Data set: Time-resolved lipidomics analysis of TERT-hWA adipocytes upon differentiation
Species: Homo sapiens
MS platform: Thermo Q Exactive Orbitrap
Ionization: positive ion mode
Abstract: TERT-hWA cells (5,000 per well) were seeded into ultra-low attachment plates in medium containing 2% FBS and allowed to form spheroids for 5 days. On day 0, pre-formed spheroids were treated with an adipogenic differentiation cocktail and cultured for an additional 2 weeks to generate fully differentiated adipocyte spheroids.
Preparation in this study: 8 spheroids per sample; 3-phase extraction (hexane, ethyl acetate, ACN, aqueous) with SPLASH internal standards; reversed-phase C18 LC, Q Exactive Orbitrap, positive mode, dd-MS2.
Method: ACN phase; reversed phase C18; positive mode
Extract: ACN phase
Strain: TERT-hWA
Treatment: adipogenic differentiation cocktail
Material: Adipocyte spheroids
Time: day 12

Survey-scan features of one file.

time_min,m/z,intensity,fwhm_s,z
28.42,441.2107,6.6e4,365,-
28.42,408.3324,5.6e4,21,-
28.46,268.1756,8.0e4,853,-
28.46,305.1720,5.0e4,34,-
28.46,638.6565,4.9e4,21,-
28.51,389.1125,5.5e4,71,-
28.55,388.8594,7.0e4,219,-
28.55,468.8730,5.0e4,11,-
28.60,341.0939,7.8e4,415,-
28.60,339.1783,6.7e4,230,-
28.60,269.0746,5.5e4,24,-
28.60,336.2383,5.5e4,45,-
28.64,320.2070,1.1e5,685,-
28.64,498.4007,6.8e4,236,-
28.64,310.2005,6.5e4,277,-
28.64,329.2107,5.1e4,16,-
28.68,287.9618,1.1e5,378,-
28.68,337.1625,7.8e4,797,-
28.68,357.9193,7.4e4,352,-
28.68,672.5263,6.3e4,365,-
28.68,281.2110,6.0e4,108,-
28.68,311.2947,5.9e4,124,-
28.68,386.2328,4.8e4,19,-
28.73,380.2799,1.5e5,468,-
28.73,362.2166,1.3e5,760,-
28.73,353.1575,8.9e4,651,-
28.73,400.8847,7.0e4,280,-
28.73,276.1446,6.8e4,277,-
28.73,832.2415,6.7e4,214,-
28.73,290.9526,6.6e4,151,-
28.73,280.1756,5.5e4,26,-
28.73,307.1892,5.1e4,21,-
28.73,330.1915,4.9e4,21,-
28.73,350.2177,4.8e4,26,-
28.77,274.8816,1.3e5,760,-
28.77,495.8344,7.3e4,598,-
28.77,276.2619,5.2e4,21,-
28.81,389.2688,4.9e4,24,-
28.86,289.9318,1.4e5,267,-
28.86,309.1312,1.1e5,799,-
28.86,416.3742,6.2e4,174,-
28.86,316.2121,6.0e4,207,-
28.86,267.2686,5.8e4,106,-
28.90,527.4356,1.5e5,1168,-
28.90,378.2127,1.4e5,736,-
28.90,658.5109,1.3e5,1032,1
28.90,513.3717,7.7e4,304,-
28.90,392.2288,7.0e4,489,-
28.90,613.1838,6.8e4,413,-
28.90,284.3314,5.8e4,53,-
28.95,257.1902,1.4e5,632,-
28.95,271.2271,6.8e4,473,-
28.95,524.3959,6.4e4,42,-
28.95,291.1568,6.0e4,16,-
28.95,344.0351,5.6e4,79,-
28.95,493.8946,5.4e4,26,-
28.95,374.2175,4.8e4,40,-
28.99,497.4250,8.7e4,810,-
28.99,402.3582,6.1e4,151,-
28.99,538.1461,5.9e4,95,-
28.99,286.1653,5.9e4,77,-
28.99,334.2952,5.1e4,19,-
28.99,688.5215,5.1e4,26,-
29.04,271.1532,9.9e4,944,-
29.04,402.8248,7.6e4,667,-
29.04,301.9883,6.9e4,275,-
29.08,293.2100,8.0e4,866,-
29.08,371.8852,5.5e4,34,-
29.08,279.1944,5.4e4,108,-
29.08,287.1476,5.3e4,34,-
29.12,326.2544,6.6e4,301,-
29.17,276.8787,8.2e4,789,-
29.17,304.2124,6.0e4,48,-
29.17,555.4665,5.9e4,92,-
29.17,369.2976,5.1e4,40,-
29.17,257.2115,5.0e4,40,-
29.21,344.1048,1.2e5,1303,-
29.21,628.1938,6.3e4,71,-
29.21,302.1592,5.3e4,48,-
29.26,386.1517,1.4e5,1466,-
29.26,388.2546,7.5e4,1219,-
29.26,560.5215,5.3e4,34,-
29.30,389.1125,6.1e4,32,-
29.30,332.8402,5.7e4,29,-
29.30,646.4601,5.6e4,29,-
29.34,427.8471,8.2e4,701,-
29.34,319.2846,6.3e4,74,-
29.34,360.2374,5.3e4,85,-
29.34,307.3042,4.8e4,21,-
29.39,554.1766,1.3e5,856,1
29.43,493.8946,6.1e4,53,-
29.43,360.2016,5.6e4,61,-
29.43,269.0747,5.2e4,24,-
29.48,335.2214,1.5e5,704,-
29.48,410.9402,5.1e4,37,-
29.48,280.1756,5.1e4,26,-
29.56,513.4198,9.3e4,762,-
29.56,295.1899,7.1e4,558,-
29.56,302.2330,4.6e4,26,-
29.61,538.8007,5.1e4,34,-
29.61,300.1138,4.4e4,21,-
29.65,281.2477,1.4e5,778,-
29.65,439.8722,6.0e4,48,-
29.65,291.8716,5.5e4,56,-
29.65,276.2619,5.3e4,48,-
29.65,405.2639,5.0e4,26,-
29.70,256.2638,1.3e5,760,-
29.70,352.2339,6.8e4,108,-
29.70,353.1939,6.6e4,151,-
29.70,563.8221,6.5e4,56,-
29.70,349.2372,6.5e4,299,-
29.70,389.1124,4.9e4,16,-
29.70,330.1913,4.7e4,29,-
29.74,253.1050,7.8e4,383,-
29.74,367.2103,6.4e4,21,-
29.78,251.1634,1.2e5,861,-
29.78,297.2791,7.1e4,450,-
29.78,292.1756,7.1e4,16,-
29.78,301.1636,7.0e4,561,-
29.78,332.8971,6.9e4,283,-
29.78,399.2498,6.8e4,240,-
29.78,387.1361,6.3e4,98,-
29.78,429.8438,4.8e4,18,-
29.83,311.2205,7.2e4,262,-
29.83,425.9069,6.6e4,291,-
29.83,524.8346,6.5e4,114,-
29.83,269.0746,6.0e4,53,-
29.83,386.9189,5.1e4,13,-
29.83,311.2948,5.0e4,29,-
29.87,323.1469,1.3e5,746,-
29.87,304.2124,5.3e4,50,-
29.87,285.2063,4.9e4,24,-
29.92,497.3980,8.8e4,378,-
29.92,272.2224,6.5e4,71,-
29.92,493.4448,5.3e4,19,-
29.96,285.9648,1.1e5,428,-
30.01,332.9994,1.1e5,593,-
30.01,257.0998,8.5e4,808,-
30.01,264.9101,6.1e4,66,-
30.01,253.1207,5.5e4,40,-
30.05,571.4618,1.1e5,845,-
30.05,372.0664,5.4e4,93,-
30.05,688.2007,5.2e4,24,-
30.05,429.3196,5.2e4,79,-
30.05,300.1136,4.9e4,26,-
30.09,327.1785,1.1e5,738,-
30.09,400.2974,7.0e4,471,-
30.09,306.2427,6.5e4,74,-
30.09,329.2305,5.6e4,29,-
30.09,344.0351,5.6e4,40,-
30.09,588.5528,5.4e4,50,-
30.14,352.2482,1.3e5,651,-
30.14,374.2174,5.0e4,34,-
30.18,346.0320,6.4e4,143,-
30.18,268.1992,5.2e4,66,-
30.22,278.2693,8.4e4,386,-
30.27,397.1840,8.6e4,500,-
30.27,465.3776,7.7e4,842,-
30.27,298.2459,7.1e4,592,-
30.27,284.3314,6.1e4,82,-
30.27,536.8035,6.0e4,61,-
30.31,470.8124,6.8e4,960,-
30.31,626.2123,6.7e4,566,-
30.36,355.1732,6.6e4,148,-
30.36,300.1810,6.3e4,103,-
30.36,538.1463,6.1e4,117,-
30.36,439.8723,4.9e4,24,-
30.40,338.2322,1.0e5,566,-
30.40,317.3054,9.3e4,872,-
30.40,752.7913,5.5e4,26,-
30.40,818.7819,5.5e4,50,-
30.45,376.2333,9.0e4,818,-
30.45,477.9059,5.9e4,111,-
30.45,267.2686,5.2e4,21,-
30.45,371.8852,4.8e4,18,-
30.49,463.1317,6.8e4,418,-
30.53,289.1776,5.8e4,146,-
30.53,560.5216,5.7e4,55,-
30.53,257.2114,5.4e4,58,-
30.58,309.2275,1.2e5,1035,-
30.58,476.4192,6.4e4,26,-
30.62,325.1994,9.1e4,773,-
30.67,293.1363,9.0e4,810,-
30.67,258.1704,6.9e4,323,-
30.67,279.1802,6.8e4,550,-
30.67,538.8006,6.0e4,106,-
30.67,777.8139,5.6e4,26,-
30.67,359.2055,5.3e4,19,-
30.67,279.1433,4.7e4,29,-
30.71,283.2260,8.4e4,864,-
30.71,372.0664,6.0e4,18,-
30.71,402.3582,5.9e4,37,-
30.75,307.1520,5.3e4,34,-
30.80,336.2383,5.6e4,53,-
30.80,563.8221,5.5e4,63,-
30.84,428.1993,1.5e5,738,-
30.84,285.1692,8.1e4,770,-
30.84,346.0320,6.2e4,45,-
30.84,387.1361,5.5e4,61,-
30.84,328.2487,4.5e4,13,-
